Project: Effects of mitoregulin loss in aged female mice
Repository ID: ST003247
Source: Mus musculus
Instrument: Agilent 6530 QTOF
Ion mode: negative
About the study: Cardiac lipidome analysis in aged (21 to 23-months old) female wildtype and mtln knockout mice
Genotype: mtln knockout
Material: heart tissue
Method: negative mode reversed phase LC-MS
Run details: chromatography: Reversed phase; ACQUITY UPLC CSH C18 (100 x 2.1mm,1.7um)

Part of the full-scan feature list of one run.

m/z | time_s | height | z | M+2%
501.2 | 280 | 1.3e3 | 1 | -
697.4 | 281 | 3.8e3 | 1 | 26
743.4 | 281 | 1.3e3 | 1 | -
205.1 | 281 | 8.9e2 | - | -
733.3 | 281 | 8.1e2 | 1 | -
663.4 | 289 | 1.6e3 | 1 | -
423.3 | 293 | 1.2e3 | 1 | -
1059.5 | 296 | 1.9e3 | 1 | 22
412.3 | 303 | 1.5e4 | 1 | 4
489.3 | 303 | 5.2e3 | 1 | -
887.5 | 303 | 7.2e2 | 1 | -
585.3 | 303 | 6.1e2 | - | -
443.2 | 304 | 3.9e5 | 1 | 13
479.2 | 304 | 4.1e3 | 1 | -
982.7 | 305 | 3.5e3 | 1 | -
481.2 | 305 | 2.1e3 | 1 | 14
1077.8 | 309 | 3.0e3 | 1 | -
538.4 | 310 | 1.3e5 | 1 | 4
865.5 | 310 | 3.9e4 | 1 | -
905.8 | 310 | 4.0e3 | 1 | 19
402.3 | 310 | 2.3e3 | 1 | -
404.3 | 310 | 8.1e2 | - | -
606.4 | 310 | 6.5e2 | - | -
767.5 | 311 | 6.1e3 | 1 | 14
791.5 | 311 | 4.6e3 | 1 | 14
952.6 | 311 | 1.5e3 | 1 | -
124.0 | 311 | 4.0e3 | - | -
650.6 | 311 | 2.1e3 | 1 | -
325.2 | 311 | 1.7e3 | 1 | 21
311.2 | 311 | 1.7e3 | 1 | -
377.3 | 311 | 1.5e3 | 1 | -
778.5 | 311 | 1.0e3 | 1 | -
697.4 | 311 | 7.5e2 | 1 | -
283.3 | 312 | 9.9e4 | 1 | 1
987.6 | 312 | 4.8e3 | 1 | 21
564.4 | 312 | 3.4e3 | 1 | -
985.6 | 312 | 1.5e3 | 1 | -
329.3 | 312 | 1.3e3 | - | -
339.2 | 312 | 1.2e3 | 1 | -
804.5 | 312 | 1.2e3 | 1 | -
459.2 | 312 | 8.3e2 | - | -
297.2 | 312 | 7.4e2 | - | -
126.9 | 313 | 2.3e4 | - | -
567.5 | 313 | 1.4e3 | 1 | -
841.5 | 313 | 2.3e4 | 1 | 12
560.4 | 313 | 2.5e3 | 1 | -
577.2 | 313 | 1.3e3 | 1 | 28
602.4 | 313 | 8.0e2 | - | -
309.3 | 316 | 1.4e3 | - | -
867.5 | 316 | 5.6e3 | 1 | 16
817.5 | 318 | 2.4e4 | 1 | 11
604.5 | 318 | 2.4e3 | 1 | -
677.4 | 318 | 1.2e3 | 1 | -
913.6 | 322 | 1.9e3 | 1 | -
915.6 | 324 | 3.4e3 | 1 | 16
1043.5 | 324 | 1.1e3 | 1 | -
743.5 | 324 | 9.3e2 | 1 | -
580.3 | 325 | 6.8e2 | - | -
951.6 | 325 | 6.1e2 | - | -
793.5 | 328 | 2.2e3 | 1 | -
691.4 | 329 | 4.6e3 | 1 | 9
517.3 | 331 | 2.3e4 | 1 | 19
769.5 | 333 | 1.3e4 | 1 | 11
1351.7 | 335 | 1.3e3 | 1 | -
896.5 | 336 | 9.3e2 | 1 | -
564.3 | 337 | 3.5e3 | 1 | 12
549.2 | 338 | 3.3e3 | 1 | 23
605.4 | 343 | 1.3e3 | 1 | -
239.1 | 343 | 6.7e2 | - | -
872.5 | 344 | 8.8e3 | 1 | 13
817.5 | 345 | 7.0e2 | 1 | -
819.5 | 348 | 4.8e3 | 1 | -
821.6 | 348 | 4.8e3 | 1 | 15
857.5 | 348 | 6.3e2 | - | -
440.4 | 352 | 6.2e2 | - | -
719.5 | 352 | 1.6e3 | 1 | -
922.6 | 354 | 1.2e4 | 1 | 15
784.5 | 354 | 6.7e3 | 1 | 11
969.6 | 357 | 8.5e2 | 1 | -
588.5 | 357 | 8.1e2 | 1 | -
822.5 | 358 | 1.4e4 | 1 | -
795.5 | 359 | 1.7e3 | 1 | -
483.3 | 360 | 2.0e3 | 1 | 22
881.5 | 360 | 1.1e3 | 1 | -
446.4 | 360 | 5.9e2 | - | -
824.5 | 361 | 6.9e3 | 1 | 12
745.5 | 361 | 5.7e3 | 1 | 11
769.5 | 362 | 1.4e3 | 1 | -
821.5 | 362 | 8.4e2 | - | -
566.4 | 363 | 2.1e4 | 1 | 7
834.5 | 365 | 1.9e3 | 1 | 18
771.5 | 365 | 3.5e4 | 1 | 9
898.6 | 365 | 7.5e3 | 1 | 16
848.5 | 366 | 4.7e4 | 1 | 11
311.3 | 367 | 6.9e2 | - | -
643.3 | 367 | 9.1e2 | 1 | -
655.4 | 368 | 1.7e3 | 1 | -
661.3 | 368 | 6.7e2 | 1 | -
806.5 | 368 | 6.1e2 | 1 | -
924.6 | 369 | 2.6e3 | 1 | 18
908.6 | 369 | 1.5e3 | 1 | 23
734.5 | 370 | 1.8e3 | 1 | -
857.5 | 370 | 2.7e3 | 1 | 18
798.5 | 370 | 1.6e3 | 1 | -
736.5 | 372 | 6.9e2 | - | -
793.5 | 373 | 3.3e3 | 1 | -
768.5 | 374 | 2.2e3 | - | -
790.5 | 374 | 7.9e2 | 1 | -
942.5 | 374 | 6.5e2 | 1 | -
874.6 | 374 | 4.3e5 | 1 | 13
760.5 | 376 | 3.5e4 | 1 | 10
883.5 | 377 | 4.4e3 | 1 | 14
810.5 | 377 | 3.2e3 | 1 | 17
821.5 | 377 | 8.0e2 | 1 | -
774.5 | 377 | 2.2e3 | 1 | -
833.5 | 377 | 1.1e3 | - | -
797.5 | 377 | 1.1e3 | - | -
819.5 | 377 | 7.5e2 | 1 | -
733.5 | 379 | 2.5e3 | 1 | -
839.4 | 379 | 7.8e3 | 1 | 29
347.2 | 379 | 1.3e3 | 1 | -
301.2 | 380 | 2.3e3 | 1 | -
719.5 | 381 | 8.4e2 | 1 | -
836.5 | 382 | 1.6e4 | 1 | 12
808.5 | 382 | 1.0e3 | 1 | -
832.5 | 382 | 7.2e2 | - | -
859.5 | 383 | 4.6e3 | 1 | 12
800.5 | 384 | 1.5e4 | 1 | 11
525.5 | 384 | 6.3e2 | - | -
769.5 | 384 | 2.1e3 | 1 | -
786.5 | 387 | 2.0e5 | 1 | 9
850.6 | 387 | 4.5e4 | 1 | 10
824.5 | 387 | 1.5e4 | 1 | -
900.6 | 387 | 2.9e3 | 1 | 19
1574.0 | 387 | 1.6e3 | 1 | -
1592.1 | 387 | 1.1e3 | 1 | -
834.6 | 387 | 1.6e3 | 1 | -
795.5 | 387 | 9.5e2 | 1 | -
763.6 | 388 | 9.2e2 | 1 | -
736.5 | 389 | 1.5e3 | 1 | -
970.7 | 389 | 6.1e2 | 1 | -
876.6 | 390 | 8.3e3 | 1 | 14
862.6 | 391 | 5.3e3 | 1 | 18
718.5 | 392 | 1.6e3 | 1 | -
745.5 | 392 | 5.8e4 | 1 | 9
858.6 | 394 | 2.9e3 | - | -
826.6 | 394 | 8.8e4 | 1 | 9
712.5 | 397 | 1.1e3 | 1 | -
491.4 | 399 | 9.4e2 | 1 | -
812.5 | 399 | 4.9e3 | 1 | -
736.5 | 399 | 2.4e3 | - | -
762.5 | 400 | 9.0e3 | 1 | -
860.6 | 400 | 1.5e3 | 1 | -
773.5 | 401 | 1.6e4 | 1 | 26
838.6 | 401 | 1.5e3 | 1 | -
820.5 | 401 | 9.6e2 | 1 | -
866.6 | 401 | 6.2e2 | - | -
737.5 | 402 | 1.1e3 | - | -
747.6 | 402 | 6.9e4 | 1 | 7
853.6 | 403 | 1.8e4 | - | -
788.5 | 403 | 1.6e4 | 1 | -
740.5 | 404 | 2.2e4 | 1 | 9
1553.1 | 404 | 3.3e3 | 1 | -
849.6 | 404 | 1.2e3 | - | -
733.5 | 404 | 9.6e2 | 1 | -
850.6 | 406 | 1.3e6 | 1 | 15
1656.1 | 406 | 9.9e4 | 1 | -
235.8 | 406 | 7.2e2 | - | -
235.7 | 406 | 6.5e2 | - | -
1189.8 | 406 | 6.3e2 | 1 | -
915.6 | 406 | 1.1e3 | 1 | -
918.5 | 409 | 6.6e2 | 1 | -
1576.1 | 410 | 1.3e3 | 1 | -
1682.1 | 411 | 5.4e3 | 1 | -
782.6 | 411 | 3.4e3 | 1 | 14
909.5 | 411 | 6.2e3 | 1 | 17
954.7 | 411 | 2.0e3 | 1 | 23
1191.8 | 411 | 1.0e3 | 1 | -
770.5 | 412 | 7.0e5 | 1 | 11
876.6 | 412 | 1.7e5 | 1 | 11
738.5 | 412 | 3.5e4 | 1 | -
716.5 | 412 | 1.9e3 | 1 | -
950.6 | 412 | 1.2e3 | 1 | -
744.5 | 413 | 4.5e4 | 1 | 22
788.5 | 413 | 1.1e4 | 1 | -
786.5 | 413 | 1.1e4 | 1 | -
812.5 | 413 | 7.5e3 | 1 | -
720.5 | 413 | 3.8e3 | 1 | 14
750.5 | 413 | 3.8e3 | 1 | 18
800.5 | 413 | 3.5e3 | 1 | -
778.5 | 413 | 2.4e3 | 1 | 20
799.5 | 413 | 1.7e3 | - | -
712.5 | 413 | 1.5e3 | 1 | -
932.5 | 413 | 9.6e2 | 1 | -
867.6 | 413 | 9.5e2 | 1 | -
736.5 | 413 | 8.9e2 | 1 | -
124.0 | 413 | 8.9e2 | - | -
797.5 | 413 | 8.4e2 | 1 | -
844.5 | 414 | 1.2e4 | 1 | 14
659.5 | 414 | 7.8e3 | 1 | 7
838.5 | 414 | 6.0e3 | 1 | 23
126.9 | 414 | 3.0e3 | - | -
806.5 | 414 | 1.5e3 | 1 | 29
559.5 | 414 | 1.5e3 | 1 | -
805.5 | 414 | 1.3e3 | - | -
804.5 | 414 | 1.2e3 | - | -
670.5 | 414 | 9.0e2 | 1 | -
890.6 | 414 | 8.7e2 | 1 | -
769.5 | 414 | 7.5e2 | - | -
958.5 | 414 | 7.3e2 | - | -
759.5 | 414 | 7.2e3 | 1 | 16
980.7 | 414 | 1.6e3 | 1 | 25
834.5 | 415 | 1.7e5 | 1 | 11
732.5 | 415 | 1.2e4 | 1 | 13
790.5 | 415 | 1.1e4 | 1 | 14
621.3 | 416 | 4.5e3 | 1 | -
623.3 | 416 | 2.5e3 | 1 | -
648.3 | 416 | 1.0e3 | - | -
149.0 | 416 | 8.3e2 | - | -
810.5 | 416 | 6.8e2 | 1 | -
585.3 | 416 | 6.1e5 | 1 | 23
776.5 | 416 | 1.4e4 | 1 | -
159.1 | 416 | 8.4e2 | - | -
1632.1 | 417 | 1.3e3 | 1 | -
902.6 | 418 | 1.8e3 | 1 | 20
826.6 | 419 | 4.7e5 | 1 | 11
1608.1 | 419 | 6.2e3 | 1 | -
1544.1 | 420 | 2.0e4 | 1 | -
1568.1 | 420 | 7.7e2 | 1 | -
762.5 | 421 | 7.9e5 | 1 | 11
885.6 | 421 | 1.1e5 | 1 | 10
1526.0 | 421 | 2.1e4 | 1 | -
821.5 | 421 | 1.3e4 | 1 | 11
1634.1 | 421 | 2.1e3 | 1 | -
1649.1 | 421 | 7.2e2 | 1 | -
1570.1 | 423 | 7.4e3 | 1 | -
911.6 | 423 | 2.1e3 | 1 | 19
1660.1 | 423 | 1.1e3 | 1 | -
818.5 | 423 | 1.0e3 | 1 | -
852.6 | 424 | 1.7e5 | 1 | 9
758.5 | 424 | 8.4e2 | - | -
1552.0 | 424 | 5.9e3 | 1 | -
721.5 | 424 | 2.8e3 | 1 | 9
720.5 | 424 | 2.2e3 | - | -
1596.1 | 425 | 2.8e3 | 1 | -
1520.1 | 425 | 1.8e3 | 1 | -
1511.0 | 425 | 1.0e3 | 1 | -
1642.1 | 425 | 7.5e2 | 1 | -
1584.1 | 425 | 6.8e2 | 1 | -
1611.1 | 426 | 1.3e3 | - | -
788.5 | 426 | 5.4e5 | 1 | 11
1578.1 | 426 | 1.1e4 | 1 | -
772.5 | 426 | 8.7e2 | - | -
834.6 | 427 | 1.5e5 | 1 | -
1546.1 | 427 | 1.0e4 | 1 | -
1537.0 | 427 | 3.6e3 | 1 | -
1496.0 | 427 | 1.1e3 | 1 | -
1624.1 | 427 | 7.7e2 | 1 | -
802.6 | 428 | 3.6e5 | 1 | 10
747.5 | 428 | 3.6e5 | 1 | 8
1592.1 | 428 | 2.8e3 | 1 | -
1505.1 | 428 | 1.6e3 | 1 | -
580.5 | 428 | 7.9e2 | - | -
1560.1 | 429 | 3.6e3 | 1 | -
810.5 | 430 | 2.4e3 | 1 | 14
1618.1 | 431 | 6.2e2 | 1 | -
761.6 | 431 | 1.7e3 | - | -
1586.1 | 431 | 1.4e3 | 1 | -
1573.1 | 431 | 9.4e2 | 1 | -
864.6 | 432 | 3.3e4 | 1 | 12
860.6 | 433 | 1.8e4 | 1 | -
722.5 | 433 | 1.3e3 | 1 | -
828.6 | 433 | 1.8e5 | 1 | 9
814.5 | 433 | 2.9e3 | 1 | -
1612.1 | 433 | 1.2e3 | 1 | -
738.5 | 434 | 5.1e4 | 1 | 8
998.7 | 434 | 1.6e3 | 1 | 28
890.6 | 435 | 1.1e3 | 1 | -
1620.1 | 435 | 7.7e2 | 1 | -
836.6 | 436 | 6.7e4 | 1 | 10
553.5 | 437 | 2.1e3 | 1 | -
786.5 | 438 | 1.2e3 | - | -
764.5 | 439 | 9.0e4 | 1 | 8
797.6 | 440 | 5.2e4 | 1 | 9
852.6 | 440 | 4.3e4 | 1 | 14
862.6 | 440 | 8.4e3 | 1 | -
796.6 | 440 | 1.9e3 | - | -
887.6 | 441 | 3.4e3 | 1 | 16
810.6 | 442 | 1.9e4 | 1 | -
791.5 | 442 | 4.7e3 | - | -
714.5 | 443 | 2.0e4 | 1 | 8
1512.1 | 443 | 2.2e3 | 1 | -
1530.1 | 443 | 1.3e3 | 1 | -
1554.1 | 443 | 1.3e3 | 1 | -
1462.0 | 443 | 1.5e3 | 1 | -
746.5 | 444 | 9.0e5 | 1 | 12
1494.0 | 444 | 3.6e4 | 1 | -
1538.1 | 444 | 1.6e3 | 1 | -
840.6 | 446 | 8.5e3 | 1 | 14
1524.0 | 446 | 1.8e3 | 1 | -
776.5 | 447 | 3.9e4 | 1 | 9
1488.0 | 447 | 8.9e2 | 1 | -
1520.0 | 448 | 8.2e3 | 1 | -
740.5 | 448 | 2.2e4 | 1 | 9
866.6 | 448 | 1.8e3 | 1 | -
1514.1 | 449 | 1.1e3 | 1 | -
772.5 | 450 | 5.0e5 | 1 | 11
1546.1 | 450 | 7.4e3 | 1 | -
812.6 | 451 | 4.7e3 | 1 | -
786.6 | 451 | 6.3e3 | 1 | -
1207.8 | 451 | 8.7e2 | 1 | -
838.6 | 452 | 9.4e3 | 1 | -
1175.8 | 452 | 4.2e3 | 1 | -
761.5 | 452 | 3.8e3 | - | -
719.3 | 452 | 6.8e2 | 1 | -
816.6 | 453 | 5.6e3 | 1 | -
848.6 | 453 | 1.9e3 | 1 | -
1606.1 | 453 | 2.2e3 | 1 | -
946.6 | 454 | 7.7e2 | - | -
868.6 | 456 | 7.4e2 | - | -
764.5 | 456 | 1.9e4 | 1 | 11
799.5 | 456 | 1.1e3 | 1 | -
878.6 | 457 | 1.2e6 | 1 | 16
709.6 | 457 | 1.0e3 | 1 | -
798.5 | 458 | 1.3e3 | - | -
1609.2 | 458 | 1.6e3 | 1 | -
775.6 | 460 | 1.9e4 | 1 | -
904.6 | 460 | 2.2e3 | 1 | 21
1556.1 | 460 | 1.6e3 | 1 | -
722.5 | 460 | 9.3e4 | 1 | 8
1612.1 | 460 | 8.5e3 | 1 | -
1582.1 | 461 | 1.4e3 | 1 | -
778.6 | 462 | 2.1e5 | 1 | 8
752.5 | 462 | 3.4e3 | 1 | 12
1512.1 | 462 | 1.1e3 | 1 | -
836.6 | 462 | 1.1e3 | 1 | -
748.5 | 463 | 1.2e5 | 1 | 8
1482.1 | 463 | 8.3e2 | 1 | -
767.5 | 463 | 8.3e2 | 1 | -
814.6 | 463 | 6.6e2 | 1 | -
1638.2 | 465 | 4.1e3 | 1 | -
1538.1 | 465 | 2.2e3 | 1 | -
1508.1 | 465 | 8.5e2 | 1 | -
804.6 | 467 | 5.4e5 | 1 | 10
774.5 | 467 | 3.5e4 | - | -
801.6 | 467 | 1.1e4 | 1 | 13
1564.1 | 467 | 9.1e3 | 1 | -
872.6 | 467 | 7.8e2 | 1 | -
818.6 | 468 | 2.5e3 | 1 | 17
698.5 | 468 | 1.9e4 | 1 | 9
751.5 | 468 | 2.8e3 | - | -
728.5 | 468 | 9.2e2 | 1 | -
760.5 | 469 | 2.2e4 | 1 | -
1614.2 | 470 | 6.5e3 | 1 | -
1688.2 | 470 | 8.5e2 | 1 | -
854.6 | 471 | 5.6e5 | 1 | 12
1664.2 | 471 | 7.8e3 | 1 | -
1550.1 | 472 | 2.2e3 | 1 | -
1641.2 | 472 | 1.0e3 | 1 | -
625.4 | 472 | 9.9e2 | 1 | -
443.2 | 473 | 2.3e3 | 1 | 18
1690.2 | 473 | 1.3e3 | 1 | -
1600.1 | 473 | 2.4e4 | 1 | -
880.6 | 474 | 5.0e4 | 1 | 11
582.5 | 475 | 5.5e3 | 1 | 9
794.6 | 475 | 3.5e3 | - | -
1582.1 | 475 | 9.8e4 | 1 | -
1626.1 | 475 | 4.6e3 | 1 | -
1624.1 | 475 | 7.8e2 | 1 | -
790.5 | 476 | 1.5e6 | 1 | 14
816.6 | 478 | 5.3e3 | 1 | -
1608.1 | 478 | 7.7e2 | 1 | -
775.5 | 478 | 1.5e4 | 1 | 12
1576.1 | 479 | 9.6e3 | 1 | -
789.5 | 479 | 9.4e2 | - | -
862.6 | 480 | 1.0e4 | 1 | -
690.5 | 480 | 1.4e3 | 1 | -
838.6 | 480 | 7.1e2 | 1 | -
830.6 | 480 | 3.9e5 | 1 | 10
748.5 | 480 | 7.8e3 | 1 | -
1616.2 | 481 | 3.4e3 | 1 | -
898.6 | 482 | 7.0e2 | 1 | -
716.5 | 483 | 1.4e4 | 1 | 9
608.5 | 483 | 5.7e3 | 1 | 10
892.6 | 484 | 2.0e4 | 1 | 13
736.5 | 485 | 1.2e3 | 1 | -
585.3 | 485 | 1.2e3 | 1 | -
1552.1 | 485 | 1.8e3 | 1 | -
801.6 | 485 | 1.2e3 | - | -
789.6 | 486 | 5.6e3 | - | -
1558.1 | 486 | 1.3e3 | 1 | -
691.3 | 487 | 6.1e3 | 1 | 29
834.6 | 487 | 1.2e3 | 1 | -
766.5 | 487 | 5.8e5 | 1 | 10
1534.1 | 487 | 1.1e4 | 1 | -
762.6 | 487 | 4.0e3 | 1 | -
1560.1 | 488 | 2.0e3 | 1 | -
792.6 | 489 | 4.7e4 | 1 | 9
864.6 | 489 | 3.2e3 | 1 | 18
906.6 | 490 | 2.7e3 | 1 | 20
